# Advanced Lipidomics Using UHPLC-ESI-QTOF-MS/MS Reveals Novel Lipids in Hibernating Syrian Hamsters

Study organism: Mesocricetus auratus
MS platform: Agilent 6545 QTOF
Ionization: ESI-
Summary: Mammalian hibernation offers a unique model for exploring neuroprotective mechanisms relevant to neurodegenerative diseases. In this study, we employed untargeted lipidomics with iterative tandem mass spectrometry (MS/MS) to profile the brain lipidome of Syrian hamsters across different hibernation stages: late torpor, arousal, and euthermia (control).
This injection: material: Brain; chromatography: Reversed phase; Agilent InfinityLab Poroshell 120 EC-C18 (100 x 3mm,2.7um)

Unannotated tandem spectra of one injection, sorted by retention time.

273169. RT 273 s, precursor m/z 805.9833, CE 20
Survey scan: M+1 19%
61.989; 7% | 84.011; 11% | 112.986; 7% | 122.970; 16% | 125.093; 13% | 129.018; 12% | 165.886; 11% | 255.238; 12% | 264.201; 15% | 269.212; 10% | 269.269; 13% | 276.207; 9% | 302.941; 9% | 413.468; 11% | 543.959; 7% | 552.565; 10% | 732.516; 85% | 805.983; 100%

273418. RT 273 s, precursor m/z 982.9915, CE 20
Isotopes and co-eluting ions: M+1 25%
61.989; 100% | 100.902; 10% | 306.806; 16% | 367.156; 10% | 392.170; 8% | 562.281; 15% | 652.175; 12% | 655.097; 9% | 736.968; 8% | 745.493; 13% | 758.499; 9% | 769.543; 20% | 784.425; 9% | 806.989; 16% | 807.903; 8% | 807.985; 16% | 808.991; 31% | 824.603; 7%

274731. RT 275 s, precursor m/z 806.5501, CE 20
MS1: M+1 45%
61.987; 11% | 84.012; 42% | 219.132; 8% | 226.969; 11% | 269.212; 8% | 458.714; 14% | 494.809; 10% | 501.176; 7% | 543.951; 11% | 650.949; 7% | 732.516; 100% | 733.519; 8% | 746.479; 10% | 747.487; 9% | 765.964; 8% | 788.526; 8% | 789.414; 8% | 806.550; 24%

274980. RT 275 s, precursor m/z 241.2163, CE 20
41.003; 26% | 65.057; 12% | 113.115; 18% | 121.040; 78% | 135.866; 11% | 146.001; 23% | 167.107; 16% | 183.199; 32% | 197.151; 22% | 220.900; 34% | 221.179; 33% | 221.903; 100% | 225.147; 54% | 232.218; 15% | 241.216; 52%

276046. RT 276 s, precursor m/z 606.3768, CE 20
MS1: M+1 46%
61.988; 100% | 89.127; 6% | 125.917; 3% | 141.015; 10% | 165.114; 7% | 244.194; 5% | 252.258; 4% | 276.953; 4% | 277.179; 6% | 291.862; 4% | 311.032; 7% | 320.268; 5% | 412.027; 9% | 442.925; 5% | 453.911; 5% | 577.144; 6%

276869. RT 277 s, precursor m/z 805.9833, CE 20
61.988; 14% | 84.009; 15% | 85.007; 20% | 202.971; 8% | 269.208; 12% | 501.814; 9% | 536.778; 13% | 539.946; 6% | 560.964; 7% | 649.382; 6% | 652.938; 7% | 653.338; 6% | 710.596; 6% | 720.440; 6% | 731.507; 7% | 732.519; 42% | 775.060; 6% | 805.984; 100%

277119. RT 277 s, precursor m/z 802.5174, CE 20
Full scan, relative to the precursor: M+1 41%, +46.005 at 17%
52.965; 8% | 61.988; 36% | 78.957; 7% | 110.986; 7% | 130.942; 10% | 255.236; 11% | 283.263; 8% | 297.246; 12% | 321.245; 6% | 323.257; 8% | 396.344; 10% | 398.943; 7% | 417.245; 9% | 432.962; 12% | 464.245; 15% | 549.687; 14% | 715.494; 11% | 802.523; 100%

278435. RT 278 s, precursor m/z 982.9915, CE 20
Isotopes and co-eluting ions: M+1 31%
60.019; 21% | 61.988; 100% | 107.049; 12% | 126.136; 21% | 190.124; 9% | 202.966; 9% | 224.088; 23% | 238.826; 26% | 249.879; 15% | 337.419; 10% | 438.454; 8% | 471.536; 13% | 574.767; 18% | 624.196; 12% | 805.981; 14% | 807.985; 14% | 808.993; 49% | 873.476; 9%

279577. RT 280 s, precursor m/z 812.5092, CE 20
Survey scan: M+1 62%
120.989; 36% | 130.946; 94% | 150.161; 38% | 268.962; 47% | 283.257; 27% | 301.322; 31% | 446.742; 36% | 476.279; 28% | 485.178; 40% | 648.886; 36% | 661.363; 29% | 667.644; 37% | 671.466; 48% | 697.146; 32% | 702.339; 44% | 773.825; 30% | 794.499; 48% | 812.506; 100%

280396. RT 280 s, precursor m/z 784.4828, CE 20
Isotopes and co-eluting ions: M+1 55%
59.957; 11% | 61.987; 100% | 80.112; 14% | 85.002; 8% | 112.985; 14% | 131.049; 13% | 138.148; 10% | 146.964; 17% | 149.044; 8% | 289.053; 9% | 306.142; 10% | 366.192; 11% | 423.428; 12% | 455.557; 25% | 702.909; 9% | 713.804; 8% | 718.370; 19% | 752.348; 13%

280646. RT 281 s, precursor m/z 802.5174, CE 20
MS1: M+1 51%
59.002; 8% | 61.989; 36% | 88.004; 7% | 99.022; 7% | 109.079; 4% | 112.983; 5% | 148.891; 5% | 370.297; 3% | 396.351; 4% | 401.126; 5% | 435.249; 6% | 502.101; 3% | 559.401; 4% | 644.441; 4% | 694.159; 3% | 715.490; 19% | 716.499; 4% | 802.522; 100%

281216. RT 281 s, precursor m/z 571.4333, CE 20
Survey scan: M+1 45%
59.011; 34% | 70.031; 28% | 85.006; 32% | 100.017; 36% | 118.924; 28% | 125.098; 62% | 169.086; 100% | 171.097; 50% | 206.042; 22% | 227.199; 21% | 242.904; 24% | 277.121; 23% | 279.117; 28% | 325.184; 31% | 467.379; 28% | 514.274; 25% | 535.272; 21% | 550.517; 31%

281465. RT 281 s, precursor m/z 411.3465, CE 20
68.045; 12% | 83.050; 100% | 97.064; 19% | 112.982; 20% | 123.046; 36% | 125.096; 40% | 145.049; 18% | 225.149; 28% | 242.188; 19% | 247.015; 44% | 249.835; 10% | 254.176; 9% | 255.236; 15% | 277.184; 10% | 281.138; 36% | 367.228; 13% | 368.287; 9% | 411.347; 47%

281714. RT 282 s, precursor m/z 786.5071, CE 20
61.987; 100% | 85.009; 37% | 304.182; 50% | 323.222; 35% | 325.181; 46% | 340.253; 32% | 386.199; 56% | 403.746; 44% | 436.284; 39% | 480.308; 33% | 514.219; 25% | 518.990; 26% | 547.256; 26% | 593.852; 39% | 701.132; 35% | 705.492; 26% | 727.452; 29% | 747.486; 27%

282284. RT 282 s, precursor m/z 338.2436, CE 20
92.926; 18% | 112.075; 27% | 117.014; 10% | 118.121; 7% | 127.097; 5% | 130.088; 10% | 136.166; 5% | 190.989; 8% | 256.236; 6% | 258.723; 8% | 267.874; 9% | 274.944; 9% | 282.311; 18% | 303.273; 9% | 320.234; 30% | 323.347; 5% | 338.244; 100%

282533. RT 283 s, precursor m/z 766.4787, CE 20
61.988; 100% | 98.012; 8% | 117.850; 8% | 118.920; 16% | 163.075; 23% | 167.100; 13% | 194.123; 14% | 283.263; 13% | 284.259; 11% | 313.163; 17% | 341.774; 10% | 368.808; 16% | 472.789; 9% | 487.597; 10% | 581.150; 8% | 669.630; 11% | 694.120; 7% | 707.413; 8%

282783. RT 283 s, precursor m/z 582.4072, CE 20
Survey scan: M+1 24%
59.014; 100% | 60.018; 7% | 61.989; 17% | 68.009; 11% | 122.967; 6% | 134.985; 8% | 141.018; 4% | 152.994; 5% | 157.083; 9% | 228.153; 10% | 336.048; 4% | 337.241; 8% | 359.056; 7% | 390.383; 4% | 418.928; 5% | 464.215; 4% | 501.597; 7% | 522.463; 12%

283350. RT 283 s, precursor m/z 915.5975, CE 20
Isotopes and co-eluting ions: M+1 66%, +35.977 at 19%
56.903; 7% | 85.982; 7% | 141.011; 16% | 143.068; 8% | 160.978; 7% | 282.055; 15% | 312.069; 13% | 337.036; 15% | 393.059; 21% | 426.758; 7% | 431.457; 8% | 607.393; 10% | 623.193; 13% | 698.880; 6% | 765.367; 9% | 822.245; 7% | 862.195; 8% | 915.599; 100%

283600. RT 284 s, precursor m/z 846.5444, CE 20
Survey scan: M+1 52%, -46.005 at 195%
95.048; 93% | 106.973; 22% | 239.878; 50% | 255.753; 21% | 271.973; 43% | 403.184; 33% | 553.378; 20% | 566.249; 52% | 578.941; 59% | 592.506; 33% | 639.203; 36% | 721.243; 21% | 746.091; 20% | 773.551; 21% | 786.478; 24% | 786.534; 100% | 795.107; 50% | 846.543; 22%

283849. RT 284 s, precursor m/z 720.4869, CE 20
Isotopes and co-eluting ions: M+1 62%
59.013; 32% | 61.986; 23% | 118.969; 25% | 120.929; 17% | 217.085; 24% | 234.260; 29% | 255.232; 100% | 256.237; 54% | 295.226; 60% | 296.229; 61% | 319.131; 17% | 475.301; 26% | 495.976; 17% | 635.834; 29% | 662.510; 20% | 702.482; 15% | 703.472; 20% | 720.487; 88%

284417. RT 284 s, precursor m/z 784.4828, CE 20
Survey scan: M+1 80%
45.993; 9% | 61.989; 100% | 68.997; 10% | 84.025; 20% | 91.917; 9% | 97.082; 12% | 141.014; 11% | 157.087; 8% | 171.006; 11% | 185.942; 12% | 197.991; 10% | 217.085; 13% | 299.796; 14% | 413.306; 9% | 499.493; 8% | 517.297; 9% | 523.019; 13% | 638.799; 11%

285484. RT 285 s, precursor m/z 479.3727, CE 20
59.014; 100% | 419.301; 14% | 420.309; 4%

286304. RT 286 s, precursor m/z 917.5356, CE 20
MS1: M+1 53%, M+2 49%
141.016; 30% | 160.934; 20% | 219.271; 11% | 353.396; 13% | 425.868; 15% | 444.217; 12% | 556.407; 33% | 604.492; 21% | 613.084; 15% | 627.641; 15% | 654.523; 29% | 661.311; 15% | 724.240; 22% | 799.601; 21% | 824.515; 11% | 899.527; 33% | 900.531; 24% | 917.538; 100%

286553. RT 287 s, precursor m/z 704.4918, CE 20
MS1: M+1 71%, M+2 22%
61.987; 4% | 110.985; 9% | 152.080; 4% | 255.231; 3% | 256.237; 9% | 261.188; 5% | 284.264; 4% | 297.245; 12% | 298.246; 22% | 311.794; 8% | 315.936; 4% | 347.172; 5% | 389.350; 4% | 498.378; 6% | 542.962; 3% | 664.604; 7% | 664.631; 5% | 704.495; 100%

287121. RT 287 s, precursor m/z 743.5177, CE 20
61.989; 18% | 65.001; 17% | 152.994; 28% | 155.887; 26% | 161.094; 16% | 226.080; 29% | 282.247; 26% | 283.264; 44% | 290.936; 27% | 295.228; 41% | 319.230; 23% | 368.901; 23% | 432.354; 23% | 467.304; 20% | 518.979; 20% | 540.197; 15% | 622.781; 23% | 743.522; 100%

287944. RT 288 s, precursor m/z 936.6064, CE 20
143.989; 11% | 159.975; 10% | 257.000; 6% | 374.227; 6% | 400.806; 7% | 407.372; 9% | 422.827; 9% | 431.300; 6% | 468.974; 13% | 566.219; 9% | 632.938; 8% | 704.893; 7% | 818.530; 10% | 820.480; 7% | 847.625; 11% | 847.878; 7% | 869.096; 7% | 936.606; 100%

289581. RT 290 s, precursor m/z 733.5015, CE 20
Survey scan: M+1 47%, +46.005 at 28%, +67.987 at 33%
61.991; 14% | 72.106; 13% | 100.880; 14% | 255.231; 75% | 284.265; 11% | 295.226; 35% | 313.295; 18% | 315.158; 10% | 325.184; 11% | 348.708; 12% | 437.260; 14% | 455.838; 12% | 480.870; 10% | 488.284; 10% | 549.141; 10% | 555.282; 12% | 715.491; 30% | 733.501; 100%

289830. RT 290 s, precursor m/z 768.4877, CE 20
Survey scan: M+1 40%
61.989; 100% | 100.966; 21% | 130.124; 6% | 144.940; 6% | 183.964; 7% | 240.154; 8% | 262.752; 8% | 279.246; 6% | 282.252; 7% | 284.265; 18% | 339.827; 6% | 421.202; 7% | 475.521; 6% | 522.177; 10% | 617.332; 6% | 693.978; 6% | 739.545; 8% | 743.064; 10%

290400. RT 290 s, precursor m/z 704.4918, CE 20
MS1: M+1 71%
61.989; 20% | 83.014; 11% | 85.008; 24% | 130.838; 12% | 169.085; 17% | 211.907; 10% | 217.090; 13% | 220.981; 17% | 246.923; 21% | 256.237; 20% | 276.214; 10% | 283.265; 54% | 297.241; 9% | 324.818; 15% | 363.243; 9% | 385.163; 21% | 399.745; 13% | 704.492; 100%

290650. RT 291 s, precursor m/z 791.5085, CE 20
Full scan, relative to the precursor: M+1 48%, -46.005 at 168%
65.002; 39% | 84.010; 22% | 85.008; 100% | 100.912; 26% | 139.053; 16% | 141.092; 30% | 172.997; 10% | 206.995; 10% | 232.118; 12% | 339.197; 13% | 412.260; 21% | 451.234; 28% | 488.206; 14% | 524.499; 28% | 526.713; 16% | 628.294; 13% | 746.057; 17% | 762.198; 20%
